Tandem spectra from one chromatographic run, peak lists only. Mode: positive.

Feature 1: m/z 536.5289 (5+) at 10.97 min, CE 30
199.125 <719>; 221.139 <999>; 221.640 <170>; 243.151 <480>; 265.165 <334>; 283.175 <204>; 327.202 <157>; 337.253 <196>; 483.324 <250>; 519.343 <161>

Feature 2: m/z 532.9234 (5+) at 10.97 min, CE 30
190.120 <182>; 199.125 <863>; 199.627 <210>; 221.139 <999>; 221.640 <163>; 243.151 <338>; 265.164 <281>; 283.175 <259>; 327.202 <213>; 415.254 <146>

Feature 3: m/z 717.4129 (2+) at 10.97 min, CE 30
110.036 <197>; 133.086 <350>; 149.023 <179>; 177.112 <112>; 193.049 <589>; 237.076 <999>; 238.079 <94>; 281.102 <93>; 708.901 <124>; 717.414 <343>

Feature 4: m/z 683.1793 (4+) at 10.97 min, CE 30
199.125 <387>; 221.138 <760>; 243.152 <257>; 251.665 <247>; 674.666 <266>; 678.674 <582>; 678.924 <999>; 679.174 <615>; 679.424 <263>; 683.180 <883>

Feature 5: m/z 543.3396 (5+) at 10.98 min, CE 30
199.125 <710>; 199.627 <168>; 221.139 <999>; 229.652 <286>; 243.152 <463>; 251.665 <260>; 265.165 <415>; 270.840 <196>; 273.678 <186>; 283.176 <203>

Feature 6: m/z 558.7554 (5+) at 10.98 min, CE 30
199.125 <731>; 221.139 <999>; 229.652 <301>; 243.152 <372>; 251.665 <272>; 265.165 <260>; 273.678 <225>; 300.191 <220>; 552.147 <311>; 552.347 <359>

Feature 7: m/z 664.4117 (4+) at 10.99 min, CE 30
193.049 <703>; 199.125 <544>; 221.139 <999>; 237.076 <812>; 281.102 <456>; 369.155 <449>; 660.157 <551>; 660.406 <852>; 660.655 <701>; 664.413 <739>

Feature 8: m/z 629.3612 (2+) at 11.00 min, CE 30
87.044 <361>; 88.023 <120>; 89.060 <999>; 103.039 <291>; 110.036 <709>; 133.086 <663>; 177.112 <283>; 193.050 <197>; 281.102 <229>; 325.128 <141>

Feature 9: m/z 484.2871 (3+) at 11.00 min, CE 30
102.067 <92>; 110.036 <185>; 124.081 <84>; 133.086 <581>; 149.023 <303>; 177.112 <202>; 193.049 <850>; 194.053 <101>; 237.076 <999>; 238.079 <133>

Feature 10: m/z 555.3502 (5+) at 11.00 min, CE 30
199.125 <784>; 207.639 <209>; 221.139 <999>; 229.652 <364>; 243.152 <534>; 251.664 <369>; 265.164 <358>; 270.840 <203>; 273.678 <293>; 295.691 <208>

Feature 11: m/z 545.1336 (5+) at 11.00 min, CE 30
190.120 <183>; 199.125 <669>; 199.627 <138>; 221.139 <999>; 221.640 <173>; 229.652 <129>; 243.151 <451>; 265.165 <343>; 283.175 <203>; 327.201 <160>

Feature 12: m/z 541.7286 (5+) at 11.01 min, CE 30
190.120 <162>; 199.125 <761>; 199.627 <150>; 221.139 <999>; 221.641 <182>; 243.152 <357>; 265.165 <270>; 283.175 <185>; 327.201 <157>; 415.254 <120>

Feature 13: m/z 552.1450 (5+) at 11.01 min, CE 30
199.125 <629>; 207.639 <164>; 221.139 <999>; 221.640 <180>; 229.652 <280>; 243.152 <450>; 251.665 <226>; 265.165 <344>; 273.678 <218>; 300.191 <174>

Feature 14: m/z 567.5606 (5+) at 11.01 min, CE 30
199.125 <586>; 221.139 <999>; 229.652 <259>; 243.151 <348>; 265.165 <250>; 560.752 <247>; 560.952 <470>; 561.152 <362>; 564.357 <286>; 564.555 <215>

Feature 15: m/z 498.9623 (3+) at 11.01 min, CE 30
110.036 <113>; 133.086 <450>; 149.023 <325>; 177.112 <193>; 193.050 <999>; 194.053 <106>; 221.138 <77>; 237.076 <613>; 238.079 <77>; 643.405 <82>

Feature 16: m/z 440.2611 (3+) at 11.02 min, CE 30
110.036 <999>; 110.538 <100>; 133.086 <387>; 177.112 <140>; 193.049 <162>; 273.133 <141>; 281.102 <183>; 295.147 <120>; 325.128 <166>; 369.155 <129>

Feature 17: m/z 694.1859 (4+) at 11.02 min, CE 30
193.050 <558>; 221.138 <599>; 237.076 <999>; 251.665 <261>; 281.102 <258>; 685.675 <270>; 689.679 <362>; 689.932 <631>; 690.180 <421>; 694.195 <679>

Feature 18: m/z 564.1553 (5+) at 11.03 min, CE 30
199.125 <643>; 207.639 <177>; 221.139 <999>; 221.641 <183>; 229.652 <363>; 243.151 <454>; 251.665 <292>; 265.164 <289>; 270.840 <205>; 273.678 <223>

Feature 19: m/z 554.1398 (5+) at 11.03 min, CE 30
190.120 <175>; 199.125 <691>; 199.627 <139>; 221.139 <999>; 221.641 <167>; 243.152 <481>; 265.164 <313>; 283.175 <181>; 309.191 <150>; 327.202 <143>

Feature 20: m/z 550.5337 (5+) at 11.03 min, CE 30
199.125 <240>; 199.627 <56>; 207.065 <999>; 208.069 <95>; 221.139 <334>; 243.152 <98>; 265.165 <93>; 283.175 <83>; 327.202 <58>; 533.259 <199>

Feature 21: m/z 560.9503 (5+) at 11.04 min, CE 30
199.125 <679>; 199.627 <162>; 221.139 <999>; 229.652 <276>; 243.151 <429>; 251.665 <234>; 265.165 <316>; 273.678 <210>; 283.175 <186>; 309.191 <177>

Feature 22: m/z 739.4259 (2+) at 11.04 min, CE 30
110.036 <200>; 133.086 <303>; 149.023 <153>; 177.112 <102>; 193.049 <401>; 237.076 <999>; 238.079 <81>; 281.102 <121>; 730.914 <116>; 739.427 <319>

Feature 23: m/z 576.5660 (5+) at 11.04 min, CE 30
199.125 <664>; 221.139 <999>; 229.652 <301>; 243.152 <390>; 569.757 <578>; 569.957 <394>; 570.158 <292>; 572.962 <292>; 573.163 <548>; 573.362 <365>

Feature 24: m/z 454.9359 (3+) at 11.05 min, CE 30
110.036 <999>; 133.086 <451>; 177.112 <145>; 193.049 <195>; 251.120 <115>; 273.134 <168>; 281.102 <225>; 295.146 <134>; 325.129 <180>; 369.155 <165>

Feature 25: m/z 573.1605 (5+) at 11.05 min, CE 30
199.125 <673>; 207.639 <219>; 221.139 <999>; 221.640 <205>; 229.652 <362>; 243.152 <432>; 251.665 <349>; 265.164 <294>; 273.677 <260>; 285.515 <214>

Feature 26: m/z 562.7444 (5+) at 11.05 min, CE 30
199.125 <700>; 199.627 <142>; 221.139 <999>; 221.640 <203>; 229.652 <149>; 243.152 <440>; 243.653 <113>; 265.164 <326>; 283.175 <205>; 327.201 <136>

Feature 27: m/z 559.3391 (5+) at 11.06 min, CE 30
199.125 <807>; 199.627 <154>; 221.138 <999>; 221.641 <180>; 243.151 <352>; 265.165 <298>; 283.175 <233>; 309.191 <123>; 327.201 <164>; 371.227 <134>

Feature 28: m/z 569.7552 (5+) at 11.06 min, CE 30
199.125 <710>; 207.639 <185>; 221.139 <999>; 229.652 <302>; 243.152 <438>; 251.665 <320>; 265.164 <301>; 283.175 <186>; 285.515 <203>; 309.191 <166>

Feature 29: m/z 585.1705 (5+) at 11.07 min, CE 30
221.139 <999>; 229.652 <264>; 243.152 <346>; 251.665 <255>; 578.362 <265>; 578.562 <423>; 578.763 <392>; 581.768 <260>; 581.967 <483>; 582.168 <326>

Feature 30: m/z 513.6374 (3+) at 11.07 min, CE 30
110.036 <163>; 133.086 <436>; 149.023 <306>; 177.112 <199>; 193.049 <999>; 194.053 <81>; 221.138 <98>; 237.076 <962>; 238.079 <114>; 665.419 <89>

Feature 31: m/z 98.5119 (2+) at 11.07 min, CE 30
55.055 <135>; 57.935 <120>; 70.066 <153>; 72.938 <210>; 79.055 <306>; 81.070 <999>; 87.004 <179>; 90.948 <114>; 113.964 <197>; 131.975 <197>

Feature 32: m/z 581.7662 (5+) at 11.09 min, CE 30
207.639 <229>; 221.138 <999>; 221.641 <176>; 229.652 <373>; 243.151 <426>; 251.665 <369>; 265.164 <321>; 270.840 <222>; 273.678 <236>; 285.515 <217>

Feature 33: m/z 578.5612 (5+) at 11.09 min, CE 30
199.125 <670>; 221.139 <999>; 229.652 <289>; 243.151 <482>; 251.665 <256>; 265.164 <322>; 273.677 <194>; 283.175 <233>; 300.191 <191>; 575.955 <246>

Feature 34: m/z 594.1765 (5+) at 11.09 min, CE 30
207.065 <424>; 221.139 <999>; 243.152 <382>; 251.664 <295>; 587.367 <572>; 587.568 <593>; 587.768 <315>; 590.773 <678>; 590.973 <655>; 591.173 <340>

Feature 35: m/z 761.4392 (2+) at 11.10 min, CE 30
110.036 <247>; 133.086 <381>; 149.023 <161>; 177.112 <151>; 193.050 <430>; 237.076 <999>; 238.080 <90>; 281.102 <307>; 752.927 <151>; 761.441 <493>

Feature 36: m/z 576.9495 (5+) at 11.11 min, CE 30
199.125 <697>; 199.627 <132>; 207.065 <476>; 221.139 <999>; 221.640 <152>; 243.152 <390>; 265.165 <278>; 283.175 <190>; 309.192 <134>; 327.202 <139>

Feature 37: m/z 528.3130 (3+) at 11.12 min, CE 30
110.036 <168>; 133.086 <399>; 149.023 <244>; 177.112 <187>; 193.050 <716>; 194.053 <76>; 221.139 <83>; 237.076 <999>; 238.079 <117>; 665.420 <100>

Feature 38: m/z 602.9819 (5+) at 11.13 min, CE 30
221.139 <999>; 243.152 <389>; 251.665 <317>; 595.972 <280>; 596.173 <396>; 596.374 <413>; 599.378 <348>; 599.578 <745>; 599.779 <674>; 599.979 <268>

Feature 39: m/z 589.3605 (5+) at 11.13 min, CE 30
221.139 <190>; 243.152 <97>; 346.192 <112>; 348.207 <219>; 392.197 <110>; 406.212 <159>; 421.236 <149>; 464.218 <999>; 465.225 <640>; 466.232 <154>

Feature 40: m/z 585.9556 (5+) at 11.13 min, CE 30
221.139 <999>; 221.640 <137>; 243.152 <373>; 265.165 <277>; 283.176 <194>; 309.192 <101>; 327.202 <141>; 353.217 <86>; 371.230 <115>; 415.255 <95>

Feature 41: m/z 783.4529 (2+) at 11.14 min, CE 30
110.036 <277>; 133.086 <377>; 149.023 <210>; 177.112 <128>; 193.050 <474>; 237.076 <999>; 238.079 <107>; 281.102 <340>; 774.939 <127>; 783.454 <537>

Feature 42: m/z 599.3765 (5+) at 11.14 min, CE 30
207.639 <198>; 221.139 <999>; 229.652 <298>; 243.152 <464>; 251.665 <290>; 265.165 <370>; 270.840 <178>; 273.678 <230>; 283.175 <214>; 295.691 <189>

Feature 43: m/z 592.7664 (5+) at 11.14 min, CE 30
221.139 <999>; 229.652 <285>; 243.152 <397>; 251.665 <256>; 265.165 <350>; 270.840 <207>; 283.176 <243>; 285.517 <218>; 343.166 <307>; 344.169 <577>

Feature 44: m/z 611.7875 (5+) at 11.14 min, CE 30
221.139 <999>; 229.652 <284>; 243.152 <352>; 604.777 <272>; 604.978 <633>; 605.179 <382>; 608.183 <393>; 608.384 <832>; 608.584 <710>; 608.785 <319>

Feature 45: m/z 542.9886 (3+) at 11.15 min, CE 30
133.086 <451>; 149.024 <295>; 177.112 <206>; 193.050 <883>; 194.053 <80>; 221.139 <95>; 237.076 <999>; 238.079 <117>; 687.434 <92>; 687.934 <80>

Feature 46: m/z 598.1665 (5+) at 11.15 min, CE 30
221.139 <999>; 221.640 <197>; 229.652 <130>; 243.152 <416>; 243.654 <132>; 265.165 <347>; 283.175 <190>; 309.190 <152>; 327.201 <143>; 353.217 <139>

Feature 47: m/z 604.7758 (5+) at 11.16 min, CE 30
221.139 <999>; 229.652 <226>; 243.152 <374>; 251.665 <274>; 265.165 <251>; 273.679 <225>; 480.215 <260>; 602.173 <315>; 602.373 <365>; 602.575 <319>

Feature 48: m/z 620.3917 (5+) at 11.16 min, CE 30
221.139 <999>; 229.652 <276>; 243.152 <357>; 613.583 <271>; 613.783 <519>; 613.984 <376>; 616.988 <394>; 617.188 <777>; 617.389 <639>; 617.589 <365>

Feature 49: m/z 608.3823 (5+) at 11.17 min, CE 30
221.139 <999>; 221.641 <219>; 229.652 <271>; 243.152 <427>; 265.071 <391>; 265.164 <259>; 283.175 <250>; 295.691 <220>; 303.170 <351>; 591.361 <340>

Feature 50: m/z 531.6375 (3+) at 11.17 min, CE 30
110.036 <213>; 133.086 <543>; 149.023 <240>; 177.112 <253>; 193.050 <519>; 199.125 <102>; 221.139 <144>; 237.076 <999>; 238.079 <116>; 281.102 <81>

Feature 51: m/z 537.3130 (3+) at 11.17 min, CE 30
133.086 <514>; 149.024 <230>; 177.112 <240>; 193.050 <589>; 194.053 <61>; 199.125 <86>; 221.139 <140>; 237.076 <999>; 238.080 <117>; 281.102 <112>

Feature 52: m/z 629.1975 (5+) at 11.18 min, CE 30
221.139 <885>; 243.152 <271>; 622.387 <296>; 622.589 <530>; 622.789 <347>; 625.793 <468>; 625.993 <999>; 626.194 <924>; 626.394 <514>; 626.594 <255>

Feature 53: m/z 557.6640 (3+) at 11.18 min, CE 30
133.086 <415>; 149.023 <262>; 177.112 <177>; 193.050 <721>; 194.053 <75>; 221.139 <96>; 237.076 <999>; 238.079 <115>; 709.445 <106>; 709.947 <75>

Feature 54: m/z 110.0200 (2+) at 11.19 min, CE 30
53.460 <852>; 57.568 <846>; 63.310 <843>; 71.681 <879>; 76.652 <813>; 84.609 <836>; 148.955 <915>; 166.428 <803>; 168.178 <877>; 207.574 <999>

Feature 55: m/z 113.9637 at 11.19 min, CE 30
54.834 <124>; 67.795 <238>; 67.799 <999>; 68.558 <105>; 86.305 <102>; 97.424 <598>; 99.361 <119>; 112.423 <119>

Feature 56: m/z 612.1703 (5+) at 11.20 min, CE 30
221.139 <999>; 221.640 <155>; 243.151 <309>; 265.164 <276>; 283.175 <238>; 309.191 <156>; 327.201 <130>; 608.382 <166>; 608.576 <142>; 608.878 <143>

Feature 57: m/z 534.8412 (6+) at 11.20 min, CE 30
221.139 <999>; 229.652 <231>; 243.151 <385>; 251.665 <250>; 265.164 <265>; 273.678 <207>; 283.175 <177>; 285.516 <152>; 317.705 <153>; 339.718 <188>

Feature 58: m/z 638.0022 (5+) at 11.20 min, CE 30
221.139 <840>; 229.652 <255>; 243.152 <298>; 631.395 <360>; 631.595 <391>; 634.599 <369>; 634.799 <999>; 634.998 <801>; 635.200 <480>; 638.003 <242>

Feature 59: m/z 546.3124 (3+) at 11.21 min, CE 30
133.086 <708>; 149.024 <241>; 177.112 <375>; 193.050 <490>; 199.125 <124>; 221.139 <189>; 237.076 <999>; 238.079 <99>; 243.152 <98>; 281.102 <127>

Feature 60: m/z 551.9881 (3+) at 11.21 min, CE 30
133.086 <546>; 149.023 <272>; 177.112 <249>; 193.050 <576>; 194.053 <64>; 199.125 <78>; 221.139 <126>; 237.076 <999>; 238.079 <136>; 281.102 <136>

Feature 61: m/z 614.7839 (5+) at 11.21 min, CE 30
221.139 <999>; 229.652 <173>; 243.152 <445>; 265.165 <265>; 283.175 <176>; 607.975 <208>; 610.979 <241>; 611.178 <358>; 611.379 <463>; 611.579 <314>

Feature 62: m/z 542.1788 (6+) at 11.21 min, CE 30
229.652 <320>; 237.076 <999>; 243.152 <517>; 251.665 <308>; 265.165 <352>; 273.677 <213>; 283.175 <248>; 285.516 <180>; 309.191 <216>; 327.202 <200>

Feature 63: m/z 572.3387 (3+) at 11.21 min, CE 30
133.086 <445>; 149.023 <279>; 177.112 <212>; 193.050 <749>; 221.139 <102>; 237.076 <999>; 238.079 <111>; 281.102 <70>; 731.459 <119>; 731.960 <73>

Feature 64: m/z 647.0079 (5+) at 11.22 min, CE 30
229.652 <233>; 243.152 <321>; 265.165 <243>; 640.200 <357>; 640.399 <326>; 643.405 <336>; 643.604 <999>; 643.805 <811>; 644.003 <264>; 647.010 <472>

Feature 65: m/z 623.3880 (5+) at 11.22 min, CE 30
221.139 <999>; 243.152 <384>; 301.155 <315>; 468.213 <508>; 605.296 <337>; 619.781 <261>; 619.882 <269>; 619.982 <475>; 620.195 <352>; 620.385 <327>

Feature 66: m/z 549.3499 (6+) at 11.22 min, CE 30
229.652 <540>; 243.152 <999>; 251.665 <509>; 265.165 <543>; 273.678 <399>; 283.176 <370>; 285.516 <321>; 295.691 <338>; 543.841 <353>; 679.418 <320>

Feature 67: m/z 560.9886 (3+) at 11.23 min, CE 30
133.086 <538>; 149.024 <273>; 177.112 <280>; 193.050 <526>; 199.125 <116>; 221.139 <161>; 237.076 <999>; 238.079 <121>; 243.152 <71>; 281.103 <97>

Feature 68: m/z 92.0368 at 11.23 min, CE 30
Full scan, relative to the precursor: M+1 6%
52.019 <999>; 66.022 <193>; 89.002 <748>

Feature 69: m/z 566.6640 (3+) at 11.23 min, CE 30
133.086 <532>; 149.024 <240>; 177.112 <264>; 193.050 <534>; 199.125 <81>; 221.139 <130>; 237.076 <999>; 238.080 <111>; 281.102 <114>; 731.461 <60>

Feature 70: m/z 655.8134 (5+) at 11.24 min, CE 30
229.652 <230>; 243.152 <362>; 265.165 <250>; 649.003 <337>; 649.206 <276>; 652.211 <485>; 652.410 <999>; 652.609 <810>; 652.809 <387>; 655.818 <484>

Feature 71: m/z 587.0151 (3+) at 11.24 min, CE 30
133.086 <494>; 149.023 <280>; 177.112 <225>; 193.050 <871>; 221.139 <105>; 237.076 <999>; 238.079 <114>; 281.102 <88>; 753.472 <135>; 753.974 <86>

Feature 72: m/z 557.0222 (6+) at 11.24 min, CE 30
229.652 <312>; 237.076 <999>; 243.152 <464>; 251.665 <301>; 265.165 <432>; 273.678 <265>; 281.102 <236>; 283.175 <250>; 551.181 <236>; 551.347 <246>

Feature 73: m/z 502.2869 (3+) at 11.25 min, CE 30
110.036 <999>; 110.538 <110>; 117.055 <120>; 133.086 <632>; 149.023 <159>; 176.076 <109>; 177.112 <261>; 193.050 <256>; 237.076 <234>; 281.102 <172>

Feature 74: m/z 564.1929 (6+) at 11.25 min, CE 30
243.152 <999>; 251.664 <581>; 265.165 <876>; 273.678 <583>; 283.175 <549>; 309.191 <508>; 327.202 <411>; 558.517 <431>; 558.685 <668>; 635.389 <407>

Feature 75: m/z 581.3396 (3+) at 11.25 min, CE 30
133.086 <499>; 149.023 <256>; 177.112 <254>; 193.050 <576>; 194.053 <67>; 199.125 <68>; 221.139 <115>; 237.076 <999>; 238.079 <143>; 281.102 <94>

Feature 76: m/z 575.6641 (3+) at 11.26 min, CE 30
124.081 <152>; 133.086 <832>; 149.023 <239>; 177.112 <478>; 193.050 <472>; 199.125 <130>; 221.139 <243>; 237.076 <999>; 243.152 <115>; 281.102 <122>

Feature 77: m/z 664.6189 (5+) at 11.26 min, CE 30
229.652 <462>; 243.152 <916>; 265.165 <876>; 283.175 <560>; 309.191 <418>; 327.201 <406>; 661.016 <415>; 661.215 <999>; 661.414 <661>; 664.613 <653>

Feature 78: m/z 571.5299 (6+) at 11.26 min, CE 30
237.076 <999>; 243.152 <498>; 251.665 <302>; 265.165 <316>; 273.678 <242>; 281.102 <261>; 353.217 <225>; 531.309 <244>; 565.856 <332>; 566.022 <253>

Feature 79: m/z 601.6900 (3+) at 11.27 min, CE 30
133.086 <425>; 149.023 <233>; 177.112 <186>; 193.050 <678>; 221.139 <93>; 237.076 <999>; 238.079 <90>; 281.102 <83>; 775.485 <145>; 775.986 <78>

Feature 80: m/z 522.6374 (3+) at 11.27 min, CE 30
110.036 <999>; 110.538 <119>; 133.086 <600>; 149.023 <142>; 177.112 <282>; 193.050 <239>; 221.139 <112>; 237.076 <117>; 281.102 <177>; 325.128 <131>

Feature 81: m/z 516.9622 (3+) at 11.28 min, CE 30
110.036 <999>; 110.538 <114>; 133.086 <561>; 149.023 <160>; 176.076 <106>; 177.112 <224>; 193.050 <217>; 237.076 <156>; 281.102 <185>; 325.128 <119>

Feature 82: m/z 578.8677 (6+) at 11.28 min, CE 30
243.152 <999>; 251.665 <717>; 265.165 <847>; 273.678 <541>; 283.175 <488>; 327.201 <443>; 353.217 <397>; 573.193 <879>; 573.361 <735>; 573.530 <463>

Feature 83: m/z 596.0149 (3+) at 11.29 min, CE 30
124.081 <73>; 133.086 <628>; 149.023 <233>; 177.112 <319>; 193.050 <498>; 199.125 <95>; 221.138 <158>; 237.076 <999>; 238.079 <117>; 281.102 <157>

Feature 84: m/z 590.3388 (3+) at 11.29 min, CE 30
124.081 <177>; 133.086 <999>; 149.023 <191>; 177.112 <546>; 193.050 <403>; 199.125 <197>; 221.139 <287>; 237.076 <805>; 281.102 <140>; 343.165 <431>

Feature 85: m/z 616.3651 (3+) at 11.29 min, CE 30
133.086 <404>; 149.023 <228>; 177.112 <198>; 193.050 <630>; 221.139 <88>; 237.076 <999>; 238.079 <109>; 281.102 <103>; 797.498 <107>; 797.999 <76>

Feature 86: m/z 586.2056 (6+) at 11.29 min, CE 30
243.152 <999>; 251.665 <586>; 265.164 <740>; 281.102 <440>; 283.175 <385>; 309.191 <383>; 325.128 <406>; 580.531 <710>; 580.696 <454>; 583.534 <443>

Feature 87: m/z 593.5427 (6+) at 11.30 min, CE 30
251.665 <668>; 265.165 <833>; 283.176 <528>; 309.192 <544>; 587.871 <999>; 588.037 <681>; 588.200 <503>; 590.708 <765>; 590.873 <664>; 591.038 <525>

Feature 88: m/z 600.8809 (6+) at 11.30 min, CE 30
251.665 <721>; 265.165 <999>; 281.102 <802>; 283.176 <618>; 327.202 <523>; 595.209 <656>; 595.374 <806>; 596.017 <767>; 598.045 <729>; 775.485 <623>

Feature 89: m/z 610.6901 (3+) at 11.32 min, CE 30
133.086 <999>; 149.023 <228>; 155.099 <103>; 177.112 <508>; 193.050 <466>; 199.125 <180>; 221.139 <296>; 237.076 <880>; 238.079 <125>; 281.102 <179>

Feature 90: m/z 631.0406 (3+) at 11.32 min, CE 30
133.086 <408>; 149.023 <207>; 177.112 <210>; 193.050 <524>; 221.139 <106>; 237.076 <999>; 238.079 <104>; 281.102 <112>; 819.511 <148>; 820.013 <82>

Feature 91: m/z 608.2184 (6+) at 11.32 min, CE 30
265.165 <270>; 287.139 <261>; 288.143 <248>; 303.170 <954>; 304.174 <999>; 305.149 <550>; 306.153 <459>; 602.710 <255>; 605.383 <249>; 605.548 <273>

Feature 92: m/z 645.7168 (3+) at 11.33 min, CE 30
133.086 <389>; 149.023 <212>; 177.112 <200>; 193.050 <611>; 221.138 <104>; 237.076 <999>; 238.079 <119>; 281.102 <101>; 841.523 <78>; 842.026 <107>

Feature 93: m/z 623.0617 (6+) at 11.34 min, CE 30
265.165 <440>; 283.175 <236>; 299.139 <329>; 301.155 <329>; 309.192 <225>; 327.200 <200>; 468.214 <999>; 587.288 <360>; 605.297 <845>; 620.225 <281>

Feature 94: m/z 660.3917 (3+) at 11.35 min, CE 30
149.023 <204>; 177.112 <227>; 193.050 <633>; 221.139 <115>; 237.076 <999>; 238.079 <101>; 281.102 <100>; 654.718 <103>; 660.395 <196>; 863.538 <152>

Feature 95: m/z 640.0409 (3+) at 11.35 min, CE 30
133.086 <999>; 146.094 <106>; 149.023 <198>; 177.112 <548>; 193.050 <460>; 199.125 <156>; 221.139 <312>; 237.076 <923>; 243.152 <133>; 281.102 <182>

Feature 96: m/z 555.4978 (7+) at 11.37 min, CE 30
273.678 <336>; 281.102 <999>; 283.175 <582>; 309.191 <528>; 325.129 <733>; 327.201 <350>; 353.217 <358>; 369.155 <423>; 484.307 <342>; 635.384 <357>

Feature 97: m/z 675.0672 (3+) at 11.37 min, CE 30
149.023 <186>; 177.112 <240>; 193.050 <487>; 221.139 <117>; 237.076 <999>; 238.079 <103>; 281.102 <133>; 669.394 <99>; 675.068 <164>; 885.552 <125>

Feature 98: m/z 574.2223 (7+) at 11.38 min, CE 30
281.103 <999>; 283.175 <865>; 300.192 <466>; 309.191 <652>; 317.705 <409>; 325.128 <686>; 327.202 <535>; 369.156 <417>; 415.254 <484>; 547.336 <384>

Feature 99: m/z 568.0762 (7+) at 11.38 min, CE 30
273.678 <712>; 281.103 <831>; 283.176 <999>; 300.192 <483>; 309.191 <691>; 325.129 <488>; 327.201 <580>; 353.217 <521>; 397.246 <455>; 547.337 <447>

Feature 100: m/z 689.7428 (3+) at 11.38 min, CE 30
149.023 <212>; 177.112 <213>; 193.050 <543>; 221.139 <108>; 237.076 <999>; 238.079 <122>; 281.102 <131>; 684.402 <93>; 689.745 <142>; 908.065 <98>

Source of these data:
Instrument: Thermo Scientific Q Exactive Plus
